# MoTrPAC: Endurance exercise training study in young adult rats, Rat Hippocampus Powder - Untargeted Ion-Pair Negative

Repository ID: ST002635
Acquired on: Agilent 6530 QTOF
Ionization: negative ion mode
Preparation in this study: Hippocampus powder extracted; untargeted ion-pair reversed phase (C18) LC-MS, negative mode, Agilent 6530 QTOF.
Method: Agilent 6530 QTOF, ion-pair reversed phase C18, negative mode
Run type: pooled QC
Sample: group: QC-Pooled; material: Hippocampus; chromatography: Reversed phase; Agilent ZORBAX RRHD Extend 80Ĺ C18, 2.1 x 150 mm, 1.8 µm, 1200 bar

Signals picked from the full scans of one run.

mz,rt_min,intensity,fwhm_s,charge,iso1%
966.102,7.25,1.2e3,7,-,-
831.131,7.25,1.2e3,12,-,-
119.948,7.27,2.4e3,16,-,-
508.108,7.27,2.3e3,7,-,-
603.049,7.27,2.0e3,10,-,-
387.027,7.27,1.2e3,6,-,-
1023.101,7.29,3.0e3,6,1,68
552.063,7.29,1.3e3,6,-,-
1029.114,7.30,2.8e3,6,1,52
1105.106,7.30,2.6e3,7,1,46
692.113,7.30,2.4e3,7,-,-
1127.093,7.30,1.9e3,8,1,49
960.077,7.30,1.7e3,7,-,-
480.034,7.30,1.4e3,11,-,-
344.027,7.30,1.3e3,8,-,-
61.989,7.32,5.1e3,18,-,-
259.022,7.32,4.1e3,11,-,-
519.052,7.32,3.6e3,8,-,-
404.047,7.32,3.3e3,12,-,-
407.022,7.32,2.4e3,10,-,-
421.973,7.32,1.4e3,10,-,-
566.106,7.32,1.2e3,12,-,-
502.016,7.34,2.8e3,12,-,-
420.016,7.34,2.4e3,9,-,-
667.079,7.34,2.0e3,7,-,-
604.056,7.35,3.7e3,8,-,-
508.030,7.35,1.7e3,11,-,-
540.974,7.35,1.3e3,8,-,-
927.108,7.35,1.2e3,5,-,-
59.015,7.37,2.8e3,42,-,-
426.029,7.37,2.4e3,11,-,-
358.946,7.37,2.2e3,12,-,-
520.992,7.37,2.1e3,11,-,-
276.942,7.37,1.8e3,13,-,-
480.983,7.37,1.5e3,8,-,-
482.999,7.37,1.4e3,8,-,-
445.007,7.37,1.4e3,12,-,-
524.002,7.37,1.3e3,12,-,-
442.004,7.37,1.2e3,8,-,-
422.999,7.39,3.5e3,15,-,-
622.969,7.39,1.7e3,14,-,-
234.976,7.39,1.4e3,24,-,-
340.994,7.39,1.2e3,15,-,-
590.030,7.39,1.2e3,9,-,-
381.009,7.40,3.0e3,15,-,-
132.924,7.40,2.4e3,5,-,-
476.962,7.40,1.3e3,6,-,-
334.978,7.40,1.3e3,22,-,-
498.983,7.42,3.2e3,15,-,-
416.981,7.42,1.9e3,33,-,-
1037.932,7.42,1.6e3,35,-,-
608.992,7.42,1.2e3,5,-,-
490.995,7.44,1.8e3,11,-,-
299.007,7.44,1.8e3,17,-,-
489.036,7.44,1.5e3,14,-,-
638.973,7.44,1.3e3,9,-,-
546.995,7.44,1.2e3,17,-,-
654.983,7.44,1.2e3,7,-,-
171.987,7.45,2.0e3,10,-,-
650.964,7.45,1.2e3,12,-,-
552.063,7.47,1.9e3,6,-,-
425.001,7.47,1.7e3,10,-,-
624.970,7.47,1.5e3,13,-,-
392.964,7.47,1.2e3,16,-,-
229.012,7.49,3.7e3,12,-,-
590.989,7.49,1.7e3,8,-,-
355.004,7.49,1.6e3,8,-,-
574.046,7.49,1.3e3,10,-,-
465.001,7.50,2.5e3,6,-,-
600.977,7.50,2.1e3,16,-,-
474.968,7.50,1.8e3,33,-,-
87.010,7.50,1.8e3,10,-,-
339.008,7.50,1.6e3,6,-,-
568.983,7.50,1.4e3,8,-,-
710.974,7.50,1.2e3,9,-,-
506.990,7.50,1.2e3,11,-,-
103.004,7.52,3.6e3,7,-,-
459.029,7.52,3.1e3,9,-,-
1024.008,7.52,2.6e3,9,-,-
590.999,7.52,2.4e3,8,-,-
518.982,7.52,1.8e3,6,-,-
602.112,7.52,1.7e3,8,-,-
540.985,7.52,1.7e3,14,-,-
458.987,7.52,1.6e3,9,-,-
408.992,7.52,1.5e3,11,-,-
320.092,7.52,1.5e3,5,-,-
213.003,7.52,1.4e3,6,-,-
1008.012,7.52,1.3e3,16,-,-
436.997,7.52,1.3e3,8,-,-
512.977,7.52,1.2e3,6,-,-
481.009,7.54,3.9e3,8,-,-
187.981,7.54,2.7e3,11,-,-
580.131,7.54,2.1e3,6,-,-
584.985,7.54,1.7e3,8,-,-
281.082,7.54,1.6e3,9,-,-
502.983,7.54,1.6e3,8,-,-
350.110,7.55,3.7e3,7,1,20
556.970,7.55,1.8e3,28,-,-
490.989,7.55,1.7e3,15,-,-
550.113,7.55,1.3e3,6,-,-
